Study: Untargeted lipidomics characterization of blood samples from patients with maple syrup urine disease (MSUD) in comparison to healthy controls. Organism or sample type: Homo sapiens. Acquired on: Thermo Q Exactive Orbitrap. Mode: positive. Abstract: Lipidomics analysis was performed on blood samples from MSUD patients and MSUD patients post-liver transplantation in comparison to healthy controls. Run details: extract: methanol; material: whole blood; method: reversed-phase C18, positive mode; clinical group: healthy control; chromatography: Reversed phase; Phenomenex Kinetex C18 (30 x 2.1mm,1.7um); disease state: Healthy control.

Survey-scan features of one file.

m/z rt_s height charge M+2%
216.1234 5 8.8e3 - -
295.2118 6 6.9e3 - -
302.2329 7 7.6e3 - -
433.0049 7 9.9e3 - -
219.0906 7 7.7e3 - -
448.9789 8 9.4e3 - -
432.2807 8 8.7e3 - -
176.1436 8 6.8e3 - -
149.0963 8 6.7e3 - -
175.1120 9 8.1e3 - -
184.1892 9 8.0e3 - -
197.1286 9 7.0e3 - -
266.9666 11 2.4e5 - -
186.1126 13 1.7e5 - -
130.0865 13 1.5e5 - -
192.0149 14 3.6e5 - -
216.0149 14 2.7e5 - -
546.7892 16 3.6e5 - -
540.8829 16 3.5e5 - -
207.9889 16 3.4e5 - -
548.7864 16 3.4e5 - -
267.1107 16 3.4e5 - -
330.9570 16 3.3e5 - -
466.7831 16 3.2e5 - -
464.7857 16 3.2e5 - -
226.0244 16 3.1e5 - -
165.9669 16 2.8e5 - -
630.7893 16 2.4e5 - -
442.9055 16 2.2e5 - -
231.9887 16 2.1e5 - -
208.9728 16 2.0e5 - -
277.1048 16 2.0e5 - -
283.0628 16 1.9e5 - -
257.9931 16 1.7e5 - -
195.9775 16 1.6e5 - -
212.8702 16 1.6e5 - -
446.9482 16 1.3e5 - -
734.8383 17 3.3e5 - -
832.8152 17 3.2e5 - -
210.8729 17 3.1e5 - -
